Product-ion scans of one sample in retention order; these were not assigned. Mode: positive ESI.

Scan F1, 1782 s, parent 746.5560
strong (>30%): 746.555
medium (5-30%): 284.066 645.146 329.158 204.841 472.469 373.311 252.009 537.567 386.991 635.675 335.046 685.588 258.291

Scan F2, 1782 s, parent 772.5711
strong (>30%): 772.569
medium (5-30%): 204.759 284.067 472.472 645.172 258.278 258.293 258.202 209.988 258.157
weak (<5%): 732.729 312.038 393.389 746.896

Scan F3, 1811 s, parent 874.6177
strong (>30%): 284.066 819.007 418.469 645.130 805.286 472.408 249.869 732.816 255.010 543.443 330.661 594.854
medium (5-30%): 457.889 352.652

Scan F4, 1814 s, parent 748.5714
strong (>30%): 748.569
medium (5-30%): 284.067 645.129 537.510 199.113 418.474 472.422 329.149 258.265 391.286
weak (<5%): 323.776 252.003 523.272 302.350

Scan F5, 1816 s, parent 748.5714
strong (>30%): 748.569
medium (5-30%): 284.066 204.761 418.456 472.394 258.245 252.001 645.119 391.287 596.275 247.993 732.969 672.357 283.290

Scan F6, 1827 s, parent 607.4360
strong (>30%): 391.284
medium (5-30%): 284.066 258.280 537.525 472.434 352.915 204.776 252.004 338.729 498.335 198.080 327.832 387.907 395.925

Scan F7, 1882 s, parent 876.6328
strong (>30%): 876.631
medium (5-30%): 391.335 284.066 645.143 537.500 274.232
weak (<5%): 258.183 258.317 734.399 837.874 654.898 717.687 577.766 625.238

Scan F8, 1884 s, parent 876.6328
strong (>30%): 876.631
medium (5-30%): 391.335 284.066 840.806 302.329 418.449 616.989 258.283 645.123 805.302
weak (<5%): 774.939 839.793 373.244 873.112

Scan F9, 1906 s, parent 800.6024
strong (>30%): 800.601
medium (5-30%): 284.067 645.082 274.256 249.894 418.508 258.223 258.285 329.121 582.435 251.960 374.270 586.079 578.101

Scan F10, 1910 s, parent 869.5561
strong (>30%): 869.554
medium (5-30%): 284.067 591.260 537.529 418.493 335.026 464.998 362.871 645.024 645.067 329.111 258.124 373.288 797.736

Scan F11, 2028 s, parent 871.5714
strong (>30%): 871.571
medium (5-30%): 284.067 645.020 805.314 472.437 258.174 258.236 840.869 335.026 249.884 427.811 302.360 839.882 774.107

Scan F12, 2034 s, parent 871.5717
strong (>30%): 871.570
medium (5-30%): 284.066 645.044 258.234 472.419 617.036 418.474 773.443 715.613 274.239 839.870 840.823 251.971 636.042

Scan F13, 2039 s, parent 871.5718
strong (>30%): 871.571
medium (5-30%): 284.066 645.099 329.133 302.334 302.322 258.314 443.769 850.542 841.139 841.436 279.696 744.313 753.809

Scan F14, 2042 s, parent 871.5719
strong (>30%): 871.571
medium (5-30%): 284.066 840.814 472.398 715.584 258.214 645.101 258.272 785.008 272.326 472.864 710.881 326.901 525.200

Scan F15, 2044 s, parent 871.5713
strong (>30%): 871.571
medium (5-30%): 284.066 258.165 645.058 334.997 258.196 258.077 805.316 466.834 466.567 617.603 243.825 310.079 577.652

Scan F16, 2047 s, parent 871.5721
strong (>30%): 871.572
medium (5-30%): 284.066 472.398 645.065 593.276 258.176 805.318 757.444 249.865 537.491 251.980 715.586 466.555 861.207

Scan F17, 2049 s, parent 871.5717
strong (>30%): 871.571
medium (5-30%): 284.067 645.105 472.425 258.228 335.014 251.997 828.948 651.266 258.213 447.992 373.273 506.718 612.262

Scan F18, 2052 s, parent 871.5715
strong (>30%): 871.570
medium (5-30%): 284.066 645.127 472.412 258.145 840.799 406.161 274.233 258.242 667.794 563.834 303.901 236.162 373.270

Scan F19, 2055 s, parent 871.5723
strong (>30%): 871.572
medium (5-30%): 284.067 645.106 715.562 258.261 351.389 418.439 428.676 738.477 611.759 302.326 469.000 280.082 472.380

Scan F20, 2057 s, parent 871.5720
strong (>30%): 871.570
medium (5-30%): 284.066 472.383 251.984 645.070 818.591 805.320 537.467 839.788 258.184
weak (<5%): 262.845 566.978 258.250 292.153

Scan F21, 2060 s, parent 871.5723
strong (>30%): 871.570
medium (5-30%): 284.066 645.076 472.406 840.810 373.261 418.466 537.490 839.844 820.685 249.866 498.987 794.485
weak (<5%): 502.182

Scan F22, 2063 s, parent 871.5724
strong (>30%): 871.571
medium (5-30%): 284.067 840.816 258.210 472.429 593.274 645.040 418.487 602.093 537.516 373.281 734.932 413.021 335.021

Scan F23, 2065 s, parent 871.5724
strong (>30%): 871.570
medium (5-30%): 284.066 645.024 418.464 258.220 274.231 805.306 839.834 302.339 593.274 376.094 610.538 335.003 859.917

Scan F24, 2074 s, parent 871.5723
strong (>30%): 284.067 472.381 258.220 537.467 418.443 258.177 594.282 644.997 249.859 805.318 258.244
medium (5-30%): 302.326 867.714 405.942

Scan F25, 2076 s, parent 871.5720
strong (>30%): 871.571
medium (5-30%): 284.066 644.955 593.276 472.423 805.320 389.467 734.578 418.478 373.273 656.152 258.224 680.782 272.004

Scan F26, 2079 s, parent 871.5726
strong (>30%): 871.570
medium (5-30%): 284.067 805.314 593.276 258.129 472.385 644.909 418.445 302.326 373.242 448.381 533.257 471.943 258.090

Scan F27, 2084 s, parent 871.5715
strong (>30%): 284.067 644.947 258.231 391.719 302.340 472.406 348.089 258.145 373.261 859.764 329.049 389.481 537.494 301.319

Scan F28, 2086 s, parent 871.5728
strong (>30%): 871.571
medium (5-30%): 284.067 644.930 373.282 418.494 251.924 593.276 274.250 789.337 302.359 258.272 840.791 537.531 816.027

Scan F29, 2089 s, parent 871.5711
strong (>30%): 871.571
medium (5-30%): 284.066 258.200 644.906 840.823 593.274 805.319 734.591 472.402 249.867 373.259 258.163 258.131 743.777

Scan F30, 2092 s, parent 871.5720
strong (>30%): 871.570
medium (5-30%): 284.066 840.827 472.425 644.903 537.511 805.330 302.350 593.283 819.022 329.031 258.121 373.272 258.239

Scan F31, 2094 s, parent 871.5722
strong (>30%): 871.571
medium (5-30%): 284.067 644.908 329.037 334.976 271.317 316.102
weak (<5%): 494.371 249.849 236.955 258.075 734.503 372.770 775.124

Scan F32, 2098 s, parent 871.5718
strong (>30%): 284.066 805.321 472.388 616.995 389.477 258.182 840.904 373.251 644.898 819.042 249.859 334.992 533.227 788.462

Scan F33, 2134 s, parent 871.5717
strong (>30%): 284.067 373.263 472.411 258.185 644.961 805.333 418.469 258.213 295.104 630.361 335.005 389.474 274.234 291.315

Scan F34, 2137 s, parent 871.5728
strong (>30%): 871.571
medium (5-30%): 284.066 644.928 593.275 249.868 537.493 472.410 418.465 840.841 736.698 258.268 740.450 805.330 258.237

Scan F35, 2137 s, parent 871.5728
strong (>30%): 284.066 644.896 373.274 840.837 594.279 851.874 233.860 258.198 288.914 583.014 303.689 265.844 258.294
medium (5-30%): 537.480

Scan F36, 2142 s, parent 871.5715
strong (>30%): 871.571
medium (5-30%): 284.066 593.273 258.217 644.906 418.444 472.380 373.239
weak (<5%): 537.474 251.917 302.325 334.987 392.408 517.677

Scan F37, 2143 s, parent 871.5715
strong (>30%): 284.066 418.455 472.396 839.819 249.863 644.920 334.995 274.226 258.214 840.860 564.827 819.640 265.191 302.333

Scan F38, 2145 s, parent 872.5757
strong (>30%): 872.574
medium (5-30%): 284.067 840.835 418.477 274.241 735.205 410.761 644.907 258.194 665.414 467.924 367.352 264.165 537.520

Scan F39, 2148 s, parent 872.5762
strong (>30%): 872.574
medium (5-30%): 284.066 258.039 418.463 258.096 594.283 644.929 805.325 472.404 840.860 258.245 617.014 407.432 537.494

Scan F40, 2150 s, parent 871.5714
strong (>30%): 284.066 472.420 805.329 601.118 258.291 857.813 468.199 258.100 564.182 644.885
medium (5-30%): 591.185 527.114 477.546 854.850

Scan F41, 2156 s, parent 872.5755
strong (>30%): 872.574
medium (5-30%): 284.066 472.427 418.481 258.171 788.882 258.117 329.051 258.245 644.942 335.014 735.013 251.929 537.511

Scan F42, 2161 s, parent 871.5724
strong (>30%): 284.067 472.403 644.921 335.001 805.317 258.113 302.340 653.798 531.233 251.923 567.076 792.066
medium (5-30%): 379.991 662.030

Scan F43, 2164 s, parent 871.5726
strong (>30%): 284.066 735.278 418.475 840.816 805.314 472.423 335.014 333.198 373.276 258.129 715.625 329.051
medium (5-30%): 771.500 512.212

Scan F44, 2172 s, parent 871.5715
strong (>30%): 284.067 644.977 418.481 472.425 819.044 805.318 395.344 249.878 603.469 510.290 329.072
medium (5-30%): 398.378 347.983 830.757

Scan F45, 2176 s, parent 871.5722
strong (>30%): 871.570
medium (5-30%): 284.067 593.275 472.441 537.533 734.444 373.284 258.174 644.943 335.029 329.053
weak (<5%): 805.332 302.361 418.809

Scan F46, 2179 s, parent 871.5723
strong (>30%): 871.571
medium (5-30%): 284.066 258.173 593.272 418.508 302.372 472.458
weak (<5%): 734.448 537.552 644.964 373.298 818.227 861.895 641.015

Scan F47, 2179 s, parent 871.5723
strong (>30%): 284.067 644.982 472.430 594.278 302.355 258.161 856.873 251.948 373.281 258.249 258.143 556.172 355.032 258.291

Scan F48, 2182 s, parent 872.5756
strong (>30%): 872.574
medium (5-30%): 284.067 846.653 644.978 258.201 472.429 690.502 360.071 737.971 335.021 258.069 242.769 456.266 655.610

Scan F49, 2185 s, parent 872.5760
strong (>30%): 872.574
medium (5-30%): 284.066 644.996 418.470 302.345 472.414 335.010 249.873 685.182 258.203 593.277 826.335 570.216 258.217

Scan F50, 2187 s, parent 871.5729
strong (>30%): 284.066 617.030 274.239 537.501 258.252 805.326 472.416 541.942 302.348 418.471 715.617 575.324 251.946 354.840

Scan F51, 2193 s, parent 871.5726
strong (>30%): 284.066 258.247 472.448 644.922 373.294 274.254 617.067 489.559 321.350 257.299 819.263 656.648 283.764 382.384

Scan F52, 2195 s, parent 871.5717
strong (>30%): 284.067 840.838 644.931 258.203 537.532 472.449 418.496 819.044 249.888
medium (5-30%): 847.326 251.929 505.561 525.186 432.879

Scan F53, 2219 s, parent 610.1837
strong (>30%): 355.070 204.758
medium (5-30%): 284.066 285.008 258.135 299.062 418.461 211.845 472.401 329.051 537.494 321.783 238.140 408.153

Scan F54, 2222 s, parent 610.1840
strong (>30%): 355.069 204.760
medium (5-30%): 284.066 299.061 285.009 302.351 418.478 472.420 251.928 249.875 518.872 383.880 204.845 495.512

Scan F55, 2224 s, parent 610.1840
strong (>30%): 355.069 204.760
medium (5-30%): 284.066 285.008 418.438 258.106 251.907 268.978 204.774 239.094 522.275 164.941 160.095 334.981

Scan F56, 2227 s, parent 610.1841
strong (>30%): 355.069 204.756
medium (5-30%): 284.066 274.227 249.865 268.978 299.061 537.486 559.604 258.069 257.990 375.818 166.069 557.852

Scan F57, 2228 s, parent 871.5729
strong (>30%): 871.569
medium (5-30%): 284.067 418.467 644.864 258.199 715.600 805.310 258.155 329.015 288.317 553.862 604.679 472.403 719.457

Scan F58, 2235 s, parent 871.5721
strong (>30%): 871.570
medium (5-30%): 284.066 472.422 258.233 537.509 805.319 418.473 817.158 644.837 258.188 258.147 839.863 617.038 602.517

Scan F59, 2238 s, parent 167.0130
strong (>30%): 125.986 84.960 143.997
medium (5-30%): 167.013 162.211 162.007 105.992 87.887 117.000 54.079 145.986
weak (<5%): 140.991

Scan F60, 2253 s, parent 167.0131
strong (>30%): 84.960 125.986 143.997
medium (5-30%): 70.010
weak (<5%): 167.013 161.209 158.887 75.918 156.850 140.974 105.934 72.053 103.890 76.066

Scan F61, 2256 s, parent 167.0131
strong (>30%): 84.960 125.986 143.997
medium (5-30%): 125.851
weak (<5%): 126.153 51.966 89.091 57.941 108.855 96.052 59.984

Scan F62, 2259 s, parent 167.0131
strong (>30%): 125.986 84.960 143.997
medium (5-30%): 125.850 161.944 68.945 70.009 70.970 73.889 63.991 102.032
weak (<5%): 71.876 55.986

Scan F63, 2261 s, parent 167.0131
strong (>30%): 125.986 84.960 143.997
medium (5-30%): 66.071 73.993 146.050 104.011 117.995 90.860 109.970

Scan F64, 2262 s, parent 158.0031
strong (>30%): 158.003 106.992
medium (5-30%): 125.003 97.008 130.008 78.997
weak (<5%): 89.005 147.973 91.960 139.044 131.999 148.019 77.924 121.024

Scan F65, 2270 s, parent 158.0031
strong (>30%): 158.003 106.992
medium (5-30%): 125.002 97.008 78.997 130.008
weak (<5%): 71.940 110.895 124.024 95.133 88.122 100.078 141.982 60.071

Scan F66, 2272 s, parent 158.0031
strong (>30%): 158.003
medium (5-30%): 106.992 125.003 97.008 78.997 130.008
weak (<5%): 120.024 148.019 154.055 54.076 109.142 102.862 72.077

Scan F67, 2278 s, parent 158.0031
strong (>30%): 158.003
medium (5-30%): 106.992 125.003 97.008 78.997
weak (<5%): 130.008 148.018 124.140

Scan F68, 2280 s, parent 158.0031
strong (>30%): 158.003
medium (5-30%): 106.992 125.002 97.008 78.997
weak (<5%): 130.008 122.038 140.115 70.009 109.013 156.187 93.928 85.868 93.926

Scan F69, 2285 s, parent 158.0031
strong (>30%): 158.003
medium (5-30%): 106.992 125.003 97.008 130.008 78.997
weak (<5%): 125.848 82.071 148.018 54.959 83.016 84.000 136.983 63.909

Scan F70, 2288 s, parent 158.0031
strong (>30%): 158.003 106.992
medium (5-30%): 125.003 97.008 78.997
weak (<5%): 130.008 83.915 125.849 94.092

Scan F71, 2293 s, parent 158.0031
strong (>30%): 158.003
medium (5-30%): 106.992 125.003 97.008 78.997
weak (<5%): 130.008 64.046 54.045

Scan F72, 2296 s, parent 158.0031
strong (>30%): 158.003 106.992
medium (5-30%): 97.008 125.003 78.997
weak (<5%): 130.008 132.126 125.848 71.016 79.928 61.948 90.862 127.169 108.132

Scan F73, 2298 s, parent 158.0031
strong (>30%): 158.003 106.992
medium (5-30%): 125.003 97.008 78.997 130.008
weak (<5%): 144.130 110.062 103.031 63.925

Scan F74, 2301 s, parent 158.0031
strong (>30%): 158.003 106.992
medium (5-30%): 125.003 97.008 78.997
weak (<5%): 77.967 152.958 100.077 106.954 58.894 89.945 108.020 84.076 119.900

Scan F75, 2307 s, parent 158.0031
strong (>30%): 158.003 106.992
medium (5-30%): 97.008 125.003 78.997 130.008
weak (<5%): 143.133 120.982 53.061

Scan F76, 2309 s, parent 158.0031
strong (>30%): 158.003 106.992
medium (5-30%): 125.003 97.008 78.997
weak (<5%): 130.008 129.115 51.040 131.078

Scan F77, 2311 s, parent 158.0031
strong (>30%): 158.003 106.992
medium (5-30%): 125.003 97.008 78.997
weak (<5%): 130.008 120.023 55.084 67.940 89.962 68.920 110.900 104.069 72.083

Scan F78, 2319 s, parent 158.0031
strong (>30%): 158.003
medium (5-30%): 106.992 125.003 97.008 78.997 130.008
weak (<5%): 143.812 111.065 95.008 82.020 95.013 108.124 66.018

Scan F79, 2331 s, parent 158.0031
strong (>30%): 158.003
medium (5-30%): 106.992 97.008 125.003 78.997
weak (<5%): 143.965 135.095 86.945 117.027

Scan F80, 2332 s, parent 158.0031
strong (>30%): 158.003
medium (5-30%): 106.992 125.003 97.008 130.008 78.997
weak (<5%): 148.102 115.886 61.960 125.848 120.147 100.935 91.099 93.931

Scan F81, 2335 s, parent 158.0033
strong (>30%): 158.003
medium (5-30%): 106.992 125.003 97.008 78.997 130.008
weak (<5%): 107.877 107.100 111.974 145.840 80.984 65.035

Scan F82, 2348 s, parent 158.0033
strong (>30%): 158.003 106.992
medium (5-30%): 125.002 97.008 78.997 130.008
weak (<5%): 71.017 134.159 140.927 63.083 68.010 78.112

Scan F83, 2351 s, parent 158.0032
strong (>30%): 158.003 106.992
medium (5-30%): 125.003 97.008 78.997 130.008
weak (<5%): 91.889 59.922 65.040 138.167 132.079 96.875 68.043 55.016

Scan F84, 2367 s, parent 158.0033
strong (>30%): 158.003 106.992
medium (5-30%): 125.003 97.008 78.997
weak (<5%): 84.081 59.915 85.881 145.130 137.984 138.899 103.017 148.936 125.923

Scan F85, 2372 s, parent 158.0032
strong (>30%): 158.003
medium (5-30%): 106.992 125.003 97.008 78.997
weak (<5%): 62.921 73.875 67.898 64.004 120.025 118.845 51.924 103.045 132.112

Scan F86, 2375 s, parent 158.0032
strong (>30%): 158.003
medium (5-30%): 106.992 125.003 97.008 78.997
weak (<5%): 130.008 111.053 148.091 91.003 142.119 63.961 81.086 58.982 105.095

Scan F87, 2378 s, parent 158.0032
strong (>30%): 158.003 106.992
medium (5-30%): 125.003 97.008 78.997 130.008 71.017 106.085
weak (<5%): 92.965 86.066 61.939 53.904

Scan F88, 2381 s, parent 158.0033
strong (>30%): 158.003 106.992
medium (5-30%): 97.008 125.002 78.997
weak (<5%): 69.093 78.102 111.055 143.916 59.910

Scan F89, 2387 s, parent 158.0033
strong (>30%): 158.003 106.992
medium (5-30%): 97.008 125.003 122.949 101.869
weak (<5%): 138.989 107.943 123.973 129.115 62.030

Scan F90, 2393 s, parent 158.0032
strong (>30%): 158.003
medium (5-30%): 106.992 125.003 97.008 78.997
weak (<5%): 155.849 127.855 117.053 75.968 57.026

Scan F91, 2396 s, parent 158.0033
strong (>30%): 158.003
medium (5-30%): 106.992 125.003 97.008 78.997
weak (<5%): 111.957 78.941 102.884 58.028 69.950 90.921

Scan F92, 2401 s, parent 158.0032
strong (>30%): 158.003 106.992
medium (5-30%): 125.003 97.008 78.997 130.008 73.025 107.133 150.898 132.037
weak (<5%): 72.878 141.027 139.817 78.061

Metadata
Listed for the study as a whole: microalgae, Cladophora, Ascophyllum nodosum, Saccorhiza polyschides
MS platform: LTQ Orbitrap
Strain: CCAP 941-6
Material: microalgal culture extract
Extract: ethyl acetate
Data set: Exploring the Chemical Space of Seaweeds and Microalgae Using Comparative Metabolomics
Accession: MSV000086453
